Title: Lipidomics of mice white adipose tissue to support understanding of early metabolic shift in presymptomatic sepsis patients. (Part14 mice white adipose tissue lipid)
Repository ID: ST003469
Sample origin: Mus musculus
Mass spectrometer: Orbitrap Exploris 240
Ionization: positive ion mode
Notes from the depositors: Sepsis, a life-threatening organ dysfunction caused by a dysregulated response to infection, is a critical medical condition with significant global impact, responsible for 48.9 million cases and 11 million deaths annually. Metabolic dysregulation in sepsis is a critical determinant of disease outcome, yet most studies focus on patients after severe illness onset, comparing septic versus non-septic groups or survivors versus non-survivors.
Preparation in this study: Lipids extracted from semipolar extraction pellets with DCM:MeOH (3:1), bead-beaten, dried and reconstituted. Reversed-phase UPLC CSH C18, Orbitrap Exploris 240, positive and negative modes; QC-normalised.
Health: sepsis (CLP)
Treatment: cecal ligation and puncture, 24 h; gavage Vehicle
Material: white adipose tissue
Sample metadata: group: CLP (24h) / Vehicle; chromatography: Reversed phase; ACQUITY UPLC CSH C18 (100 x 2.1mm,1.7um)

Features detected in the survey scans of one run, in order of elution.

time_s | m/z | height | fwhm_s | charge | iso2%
914 | 750.661 | 7.1e6 | 5 | 1 | 15
914 | 1471.959 | 1.3e6 | 4 | 1 | 43
914 | 876.764 | 1.0e6 | 7 | 1 | -
914 | 1449.978 | 8.1e5 | 4 | 1 | 39
914 | 998.875 | 8.1e5 | 5 | - | -
914 | 961.864 | 7.2e5 | 11 | - | -
915 | 722.666 | 1.7e6 | 5 | 1 | -
915 | 902.781 | 1.6e6 | 6 | 1 | -
915 | 755.616 | 9.4e5 | 5 | 1 | -
915 | 935.766 | 4.8e5 | 5 | - | -
916 | 882.756 | 8.4e6 | 7 | 1 | -
916 | 724.644 | 2.1e6 | 7 | 1 | -
916 | 833.743 | 1.8e6 | 6 | 1 | -
916 | 781.632 | 1.6e6 | 5 | 1 | 18
916 | 797.606 | 7.9e5 | 5 | - | -
916 | 670.634 | 7.2e5 | 4 | 1 | -
916 | 861.637 | 5.5e6 | 6 | 1 | 22
916 | 921.694 | 1.8e6 | 4 | 1 | 31
916 | 1452.459 | 7.5e5 | 3 | 1 | 98
917 | 1466.493 | 3.2e6 | 3 | 1 | -
917 | 696.650 | 1.8e6 | 7 | 1 | -
917 | 958.786 | 1.3e6 | 4 | 1 | -
917 | 937.668 | 1.2e6 | 4 | 1 | -
917 | 823.621 | 1.0e6 | 7 | 1 | -
917 | 1440.457 | 5.3e5 | 3 | 1 | -
917 | 936.821 | 4.6e5 | 5 | - | -
918 | 807.648 | 1.9e6 | 7 | 1 | -
918 | 962.837 | 6.9e5 | 3 | - | -
918 | 858.755 | 3.9e6 | 9 | 1 | -
918 | 1156.401 | 2.0e6 | 4 | 1 | 109
918 | 680.619 | 6.0e5 | 5 | - | -
918 | 875.770 | 5.8e5 | 5 | - | -
918 | 971.710 | 4.6e5 | 3 | - | -
919 | 966.755 | 2.5e6 | 7 | 1 | -
919 | 1493.023 | 8.1e5 | 11 | 1 | 40
919 | 933.783 | 7.2e5 | 4 | - | -
919 | 932.776 | 7.2e5 | 3 | - | -
919 | 1214.463 | 6.4e5 | 3 | - | -
919 | 913.724 | 4.9e5 | 5 | - | -
919 | 988.855 | 4.8e5 | 3 | - | -
919 | 1212.465 | 4.6e5 | 3 | 1 | -
920 | 944.827 | 7.9e6 | 13 | 1 | -
920 | 890.723 | 5.4e6 | 13 | 1 | -
920 | 852.708 | 3.3e6 | 5 | 1 | -
920 | 833.663 | 1.7e6 | 4 | 1 | -
920 | 935.711 | 1.2e6 | 10 | - | -
920 | 754.650 | 8.9e5 | 3 | - | -
920 | 1016.770 | 8.6e5 | 3 | - | -
920 | 849.636 | 6.9e5 | 7 | 1 | -
920 | 939.669 | 5.8e5 | 5 | 1 | -
920 | 923.841 | 5.8e5 | 6 | - | -
920 | 970.844 | 6.9e6 | 5 | 1 | -
920 | 884.772 | 5.2e6 | 7 | 1 | -
920 | 636.665 | 1.2e6 | 4 | 1 | -
920 | 748.681 | 8.1e5 | 3 | 1 | -
921 | 768.707 | 1.5e6 | 5 | 1 | -
922 | 974.871 | 2.7e6 | 9 | 1 | -
922 | 712.645 | 2.6e6 | 5 | 1 | 15
922 | 972.799 | 2.3e6 | 6 | 1 | -
922 | 921.829 | 2.0e6 | 6 | - | -
922 | 774.733 | 1.5e6 | 4 | 1 | -
922 | 911.707 | 6.3e5 | 7 | 1 | -
922 | 223.182 | 5.1e5 | 3 | - | -
922 | 227.448 | 4.9e5 | 7 | - | -
922 | 969.832 | 4.5e5 | 6 | - | -
922 | 794.723 | 7.5e6 | 5 | 1 | 17
922 | 875.654 | 2.0e6 | 5 | 1 | -
922 | 847.821 | 1.6e6 | 4 | 1 | -
922 | 962.818 | 1.5e6 | 4 | 1 | -
922 | 977.838 | 1.3e6 | 3 | - | -
922 | 893.649 | 1.3e6 | 3 | - | -
922 | 941.799 | 1.2e6 | 8 | - | -
922 | 933.768 | 9.2e5 | 2 | - | -
922 | 999.880 | 7.1e5 | 8 | - | -
922 | 223.188 | 6.6e5 | 4 | - | -
922 | 678.675 | 6.2e5 | 3 | - | -
922 | 712.681 | 5.5e5 | 4 | - | -
922 | 438.380 | 5.2e5 | 6 | - | -
923 | 946.842 | 8.0e6 | 9 | 1 | -
923 | 722.666 | 4.3e6 | 4 | 1 | -
923 | 864.764 | 3.8e6 | 6 | 1 | -
923 | 859.678 | 3.7e6 | 4 | 1 | -
923 | 780.707 | 1.9e6 | 6 | 1 | -
923 | 743.617 | 1.2e6 | 7 | 1 | -
924 | 682.634 | 1.3e6 | 5 | 1 | -
924 | 996.859 | 7.0e5 | 9 | 1 | -
924 | 998.817 | 5.0e6 | 5 | 1 | 31
924 | 947.713 | 3.4e6 | 4 | 1 | 24
924 | 984.802 | 2.7e6 | 4 | 1 | 28
924 | 970.785 | 2.4e6 | 6 | 1 | -
924 | 963.685 | 2.2e6 | 4 | 1 | 43
924 | 879.255 | 1.2e6 | 3 | - | -
924 | 878.720 | 1.0e6 | 6 | - | -
924 | 1494.027 | 7.8e5 | 3 | - | -
924 | 656.618 | 5.4e5 | 4 | - | -
925 | 972.858 | 7.9e6 | 9 | 1 | -
925 | 800.749 | 3.4e6 | 5 | 1 | -
925 | 873.838 | 2.2e6 | 4 | 1 | -
925 | 958.845 | 2.0e6 | 25 | 1 | -
925 | 937.726 | 1.2e6 | 3 | 1 | -
925 | 938.781 | 1.0e6 | 9 | 1 | -
925 | 1130.315 | 6.1e5 | 3 | - | -
926 | 769.632 | 7.4e6 | 5 | 1 | 17
926 | 908.729 | 6.0e6 | 8 | 1 | -
926 | 785.606 | 2.9e6 | 5 | 1 | -
926 | 870.696 | 2.2e6 | 3 | - | -
926 | 927.763 | 1.0e6 | 3 | - | -
926 | 934.844 | 4.9e5 | 3 | - | -
926 | 811.622 | 6.9e6 | 5 | 1 | 19
926 | 964.795 | 1.5e6 | 7 | 1 | -
926 | 1443.008 | 1.1e6 | 5 | 1 | -
926 | 805.709 | 6.8e5 | 5 | - | -
927 | 992.770 | 5.7e6 | 5 | 1 | -
927 | 904.739 | 1.5e6 | 10 | - | -
927 | 884.727 | 9.5e5 | 8 | - | -
928 | 1469.022 | 6.2e6 | 4 | 1 | 42
928 | 1484.449 | 5.1e6 | 3 | 1 | -
928 | 835.720 | 8.4e5 | 5 | - | -
928 | 1451.993 | 5.8e5 | 3 | - | -
928 | 882.716 | 2.3e6 | 5 | - | -
929 | 904.796 | 4.2e6 | 5 | 1 | -
929 | 960.859 | 2.9e6 | 4 | 1 | -
929 | 883.717 | 2.1e6 | 5 | - | -
929 | 937.806 | 1.8e6 | 5 | - | -
929 | 802.761 | 9.9e5 | 7 | 1 | -
929 | 738.551 | 6.0e5 | 8 | - | -
930 | 930.811 | 6.0e6 | 4 | 1 | -
930 | 986.874 | 2.4e6 | 4 | 1 | -
930 | 204.180 | 1.1e6 | 5 | - | -
930 | 519.441 | 9.6e5 | 5 | - | -
930 | 799.680 | 1.0e6 | 5 | - | -
930 | 204.430 | 7.7e5 | 3 | - | -
931 | 1232.418 | 3.0e6 | 3 | - | -
931 | 1230.423 | 1.8e6 | 3 | 1 | -
931 | 930.756 | 1.2e6 | 5 | - | -
932 | 910.741 | 1.7e6 | 7 | - | -
932 | 960.802 | 7.2e6 | 4 | 1 | -
932 | 923.713 | 5.6e6 | 4 | 1 | 30
932 | 939.684 | 3.9e6 | 5 | 1 | -
932 | 1001.837 | 3.4e6 | 3 | 1 | -
932 | 933.830 | 1.7e6 | 7 | - | -
932 | 1000.891 | 1.4e6 | 4 | - | -
933 | 210.684 | 1.6e6 | 5 | - | -
933 | 210.934 | 1.2e6 | 3 | - | -
933 | 210.677 | 1.2e6 | 3 | - | -
934 | 994.787 | 4.8e6 | 5 | 1 | -
934 | 834.755 | 4.6e6 | 5 | - | -
934 | 752.677 | 3.8e6 | 4 | 1 | -
934 | 962.811 | 1.7e6 | 5 | - | -
935 | 913.802 | 3.5e6 | 5 | - | -
936 | 909.765 | 6.6e6 | 5 | - | -
936 | 571.472 | 4.0e6 | 3 | - | -
936 | 835.757 | 2.5e6 | 7 | - | -
936 | 869.831 | 6.6e6 | 3 | - | -
936 | 217.188 | 3.4e6 | 5 | - | -
937 | 851.712 | 4.2e6 | 4 | - | -
937 | 921.826 | 2.8e6 | 9 | - | -
937 | 217.181 | 1.9e6 | 4 | - | -
938 | 597.488 | 8.8e6 | 5 | 1 | -
938 | 599.503 | 4.4e6 | 5 | - | -
938 | 203.081 | 4.2e6 | 9 | - | -
938 | 980.855 | 2.6e6 | 7 | - | -
939 | 877.726 | 7.3e6 | 4 | - | -
939 | 895.907 | 6.6e6 | 4 | - | -
939 | 223.692 | 5.2e6 | 5 | - | -
939 | 223.943 | 2.9e6 | 5 | - | -
939 | 223.936 | 2.7e6 | 5 | - | -
940 | 964.831 | 8.2e6 | 7 | 1 | -
940 | 223.685 | 2.9e6 | 4 | - | -
940 | 952.887 | 2.8e6 | 3 | - | -
940 | 979.849 | 5.0e6 | 13 | - | -
941 | 986.818 | 6.5e6 | 3 | 1 | -
942 | 949.726 | 5.6e6 | 3 | - | -
942 | 973.805 | 5.1e6 | 4 | - | -
942 | 974.875 | 3.2e6 | 5 | 1 | -
942 | 1471.032 | 2.9e6 | 3 | 1 | -
942 | 776.750 | 2.7e6 | 3 | - | -
942 | 949.860 | 2.1e6 | 4 | - | -
942 | 965.698 | 2.0e6 | 5 | - | -
942 | 802.764 | 4.6e6 | 4 | - | -
942 | 861.696 | 3.6e6 | 5 | - | -
943 | 910.746 | 9.0e6 | 3 | 1 | -
943 | 962.817 | 8.6e6 | 8 | 1 | -
943 | 968.768 | 8.5e6 | 4 | 1 | -
943 | 881.722 | 7.1e6 | 3 | - | -
943 | 994.787 | 6.1e6 | 3 | 1 | -
943 | 797.741 | 2.3e6 | 3 | - | -
943 | 876.857 | 2.1e6 | 3 | - | -
943 | 954.272 | 1.9e6 | 3 | - | -
943 | 943.815 | 1.0e6 | 3 | - | -
944 | 740.677 | 7.0e6 | 4 | 1 | -
944 | 941.698 | 3.2e6 | 6 | 1 | -
944 | 1026.848 | 2.4e6 | 5 | - | -
944 | 796.737 | 2.4e6 | 3 | - | -
944 | 808.740 | 4.0e6 | 3 | 1 | -
944 | 890.671 | 1.8e6 | 5 | - | -
944 | 771.646 | 1.4e6 | 3 | - | -
945 | 887.708 | 2.0e6 | 3 | 1 | -
945 | 877.669 | 1.7e6 | 4 | - | -
945 | 797.662 | 6.1e6 | 4 | 1 | -
945 | 906.812 | 2.2e6 | 3 | - | -
946 | 839.653 | 4.9e6 | 3 | - | -
946 | 813.637 | 2.5e6 | 3 | - | -
946 | 932.827 | 2.4e6 | 3 | - | -
947 | 932.771 | 9.2e6 | 4 | 1 | -
947 | 988.832 | 3.7e6 | 4 | - | -
947 | 204.683 | 2.5e6 | 3 | - | -
947 | 925.724 | 6.4e6 | 7 | 1 | -
947 | 819.827 | 5.6e6 | 3 | - | -
947 | 952.747 | 2.1e6 | 3 | - | -
948 | 938.778 | 5.6e6 | 3 | - | -
948 | 865.668 | 5.6e6 | 5 | 1 | -
948 | 521.456 | 2.7e6 | 4 | - | -
949 | 915.822 | 5.1e6 | 3 | - | -
949 | 934.780 | 2.5e6 | 6 | - | -
949 | 211.438 | 2.6e6 | 3 | - | -
950 | 211.188 | 4.1e6 | 5 | - | -
951 | 217.692 | 7.9e6 | 5 | - | -
951 | 891.684 | 5.5e6 | 3 | 1 | -
951 | 217.942 | 3.3e6 | 3 | - | -
954 | 224.447 | 7.1e6 | 5 | - | -
954 | 897.956 | 5.5e6 | 6 | - | -
954 | 918.704 | 4.8e6 | 10 | - | -
954 | 227.451 | 4.8e6 | 14 | - | -
954 | 224.189 | 4.2e6 | 7 | - | -
956 | 597.487 | 7.5e6 | 4 | - | -
956 | 575.503 | 4.6e6 | 5 | - | -
957 | 601.517 | 6.4e6 | 7 | - | -
959 | 963.814 | 3.3e6 | 6 | - | -
960 | 868.742 | 3.3e6 | 3 | - | -
960 | 561.489 | 2.1e6 | 3 | - | -
961 | 863.710 | 9.0e6 | 3 | 1 | -
961 | 700.628 | 4.2e6 | 5 | - | -
961 | 889.726 | 8.4e6 | 3 | 1 | -
961 | 844.791 | 2.2e6 | 3 | - | -
963 | 990.847 | 5.5e6 | 5 | 1 | -
963 | 883.758 | 4.6e6 | 5 | - | -
963 | 943.715 | 4.0e6 | 5 | - | -
963 | 953.763 | 3.3e6 | 3 | - | -
963 | 998.817 | 3.1e6 | 4 | - | -
963 | 927.743 | 7.9e6 | 6 | 1 | -
964 | 230.699 | 2.4e6 | 7 | - | -
965 | 825.695 | 5.6e6 | 3 | - | -
965 | 851.710 | 6.7e6 | 5 | - | -
966 | 547.472 | 7.8e6 | 5 | - | -
966 | 211.692 | 4.7e6 | 3 | - | -
966 | 211.942 | 3.6e6 | 3 | - | -
967 | 877.725 | 6.2e6 | 4 | 1 | -
967 | 218.196 | 6.4e6 | 7 | - | -
967 | 218.446 | 4.1e6 | 7 | - | -
968 | 602.522 | 8.4e6 | 10 | - | -
969 | 855.744 | 7.2e6 | 8 | 1 | -
970 | 224.693 | 3.6e6 | 9 | - | -
971 | 919.716 | 6.0e6 | 9 | - | -
972 | 224.700 | 7.0e6 | 7 | - | -
972 | 224.950 | 4.3e6 | 7 | - | -
972 | 846.807 | 4.3e6 | 6 | - | -
973 | 227.448 | 3.6e6 | 8 | - | -
973 | 603.531 | 3.1e6 | 7 | - | -
975 | 910.785 | 8.4e6 | 11 | 1 | -
975 | 983.880 | 6.8e6 | 13 | - | -
975 | 979.850 | 6.1e6 | 9 | - | -
975 | 231.203 | 2.5e6 | 7 | - | -
976 | 967.852 | 8.1e6 | 9 | - | -
976 | 1004.863 | 6.6e6 | 5 | 1 | -
977 | 835.811 | 3.1e6 | 3 | - | -
977 | 587.503 | 3.8e6 | 4 | - | -
977 | 589.519 | 3.8e6 | 4 | - | -
977 | 563.504 | 2.6e6 | 3 | - | -
977 | 215.195 | 2.5e6 | 3 | - | -
978 | 881.699 | 2.1e6 | 5 | - | -
978 | 221.950 | 2.0e6 | 4 | - | -
979 | 891.743 | 8.2e6 | 5 | 1 | -
979 | 887.698 | 5.5e6 | 3 | - | -
979 | 887.881 | 5.3e6 | 3 | - | -
979 | 221.699 | 2.8e6 | 5 | - | -
979 | 388.394 | 2.0e6 | 4 | - | -
979 | 870.756 | 5.3e6 | 9 | - | -
979 | 992.863 | 5.2e6 | 5 | 1 | -
979 | 929.757 | 4.9e6 | 7 | 1 | -
979 | 854.761 | 4.5e6 | 3 | - | -
979 | 907.716 | 3.6e6 | 5 | - | -
979 | 910.858 | 3.2e6 | 3 | 1 | -
980 | 966.847 | 9.3e6 | 8 | - | -
980 | 884.845 | 3.8e6 | 3 | - | -
980 | 962.817 | 3.0e6 | 3 | - | -
980 | 917.755 | 2.9e6 | 3 | - | -
981 | 1032.895 | 3.4e6 | 3 | 1 | -
981 | 856.775 | 8.5e6 | 5 | 1 | -
981 | 932.804 | 5.5e6 | 4 | 1 | -
982 | 853.726 | 4.9e6 | 3 | - | -
982 | 227.452 | 2.6e6 | 7 | - | -
983 | 549.487 | 9.0e6 | 3 | - | -
983 | 218.950 | 3.3e6 | 8 | - | -
984 | 218.700 | 4.9e6 | 9 | - | -
984 | 218.944 | 2.7e6 | 4 | - | -
986 | 879.806 | 4.3e6 | 3 | - | -
988 | 879.743 | 5.2e6 | 13 | - | -
989 | 884.782 | 5.9e6 | 5 | - | -
989 | 225.196 | 3.7e6 | 9 | - | -
989 | 225.204 | 6.9e6 | 7 | - | -
989 | 883.773 | 5.6e6 | 7 | - | -
990 | 225.454 | 4.1e6 | 8 | - | -
991 | 927.942 | 4.5e6 | 3 | - | -
991 | 921.732 | 4.3e6 | 5 | - | -
991 | 886.784 | 4.2e6 | 3 | - | -
992 | 969.866 | 6.1e6 | 4 | - | -
992 | 938.815 | 6.9e6 | 8 | 1 | -
993 | 1006.878 | 4.5e6 | 7 | 1 | -
993 | 994.877 | 2.9e6 | 7 | - | -
994 | 806.759 | 6.7e6 | 5 | 1 | -
994 | 867.742 | 4.0e6 | 5 | - | -
994 | 810.754 | 3.9e6 | 4 | - | -
994 | 906.791 | 6.0e6 | 3 | 1 | -
995 | 909.730 | 4.7e6 | 4 | 1 | -
995 | 591.534 | 2.6e6 | 5 | - | -
995 | 222.204 | 2.5e6 | 5 | - | -
996 | 589.519 | 4.8e6 | 7 | 1 | -
996 | 617.549 | 2.8e6 | 3 | - | -
996 | 1146.966 | 2.3e6 | 5 | - | -
996 | 772.756 | 2.1e6 | 3 | - | -
996 | 222.454 | 1.9e6 | 3 | - | -
996 | 615.534 | 2.8e6 | 3 | - | -
996 | 228.707 | 2.0e6 | 3 | - | -
997 | 886.862 | 2.8e6 | 3 | - | -
998 | 968.862 | 8.5e6 | 3 | - | -
998 | 996.897 | 7.5e6 | 4 | 1 | -
998 | 919.773 | 6.8e6 | 4 | 1 | -
998 | 1004.861 | 6.0e6 | 3 | 1 | -
998 | 896.770 | 5.7e6 | 7 | 1 | -
998 | 846.755 | 5.1e6 | 8 | - | -
998 | 1034.911 | 4.9e6 | 5 | 1 | -
998 | 966.844 | 4.5e6 | 4 | - | -
998 | 935.745 | 3.2e6 | 5 | - | -
998 | 1148.978 | 2.9e6 | 3 | - | -
998 | 964.872 | 9.2e6 | 3 | - | -
998 | 912.876 | 3.0e6 | 5 | - | -
999 | 881.756 | 6.4e6 | 7 | - | -
999 | 824.772 | 5.8e6 | 8 | 1 | -
999 | 897.728 | 2.9e6 | 4 | - | -
1000 | 219.454 | 3.3e6 | 7 | - | -
1000 | 227.452 | 3.1e6 | 13 | - | -
1001 | 219.204 | 4.6e6 | 7 | - | -
1002 | 877.715 | 9.0e6 | 5 | - | -
1004 | 882.760 | 3.2e6 | 7 | - | -
1004 | 227.448 | 3.1e6 | 8 | - | -
1004 | 225.958 | 3.1e6 | 9 | - | -
1004 | 629.551 | 4.7e6 | 4 | - | -
1004 | 631.567 | 2.8e6 | 4 | - | -
1005 | 601.520 | 6.6e6 | 5 | - | -
1005 | 605.546 | 5.8e6 | 8 | 1 | -
1005 | 225.708 | 5.1e6 | 9 | - | -
1005 | 602.521 | 5.0e6 | 3 | - | -
1005 | 575.504 | 3.9e6 | 7 | - | -
1005 | 232.211 | 2.2e6 | 5 | - | -
1006 | 923.749 | 2.9e6 | 5 | - | -
1006 | 225.952 | 2.2e6 | 5 | - | -
1008 | 848.770 | 9.2e6 | 4 | 1 | -
1008 | 1174.997 | 6.9e6 | 5 | 1 | -
1008 | 936.836 | 5.3e6 | 3 | - | -
1008 | 846.755 | 3.9e6 | 3 | - | -
1008 | 1072.948 | 2.6e6 | 4 | - | -
1008 | 940.830 | 8.4e6 | 4 | 1 | -
1008 | 978.848 | 8.3e6 | 4 | 1 | -
1008 | 914.814 | 5.6e6 | 5 | - | -
1008 | 933.791 | 5.3e6 | 4 | - | -
1008 | 1098.962 | 5.1e6 | 5 | 1 | -
1008 | 996.895 | 2.7e6 | 7 | - | -
1009 | 1148.981 | 4.9e6 | 6 | 1 | -
1009 | 1036.927 | 3.8e6 | 4 | 1 | -
1009 | 1004.864 | 2.4e6 | 5 | - | -
1009 | 966.846 | 2.2e6 | 6 | - | -
1009 | 1201.008 | 1.8e6 | 5 | 1 | -
1010 | 870.756 | 3.2e6 | 10 | - | -
1010 | 869.756 | 2.5e6 | 4 | - | -
1010 | 828.780 | 2.1e6 | 3 | - | -
1010 | 702.214 | 1.1e6 | 5 | - | -
1010 | 895.772 | 8.0e6 | 7 | - | -
1010 | 891.935 | 4.3e6 | 5 | - | -
1010 | 838.785 | 4.0e6 | 5 | 1 | -
1010 | 1122.963 | 4.0e6 | 7 | - | -
1010 | 591.534 | 3.4e6 | 3 | - | -
1010 | 891.728 | 3.0e6 | 4 | - | -
1010 | 222.707 | 1.9e6 | 3 | - | -
1010 | 866.863 | 1.4e6 | 4 | - | -
1011 | 229.211 | 1.9e6 | 5 | - | -
1011 | 229.205 | 1.5e6 | 5 | - | -
1012 | 896.772 | 8.3e6 | 9 | 1 | -
1012 | 617.550 | 3.4e6 | 5 | - | -
1012 | 844.783 | 3.1e6 | 3 | - | -
1012 | 563.540 | 3.0e6 | 5 | 1 | -
1012 | 911.747 | 2.4e6 | 5 | 1 | -
1012 | 817.764 | 1.7e6 | 3 | - | -
1012 | 854.797 | 4.5e6 | 5 | 1 | -
1012 | 561.524 | 3.6e6 | 5 | - | -
1012 | 843.781 | 3.5e6 | 4 | - | -
1012 | 868.813 | 2.3e6 | 8 | - | -
1012 | 1233.071 | 1.5e6 | 5 | - | -
1012 | 360.363 | 1.1e6 | 7 | - | -
1012 | 229.462 | 1.1e6 | 4 | - | -
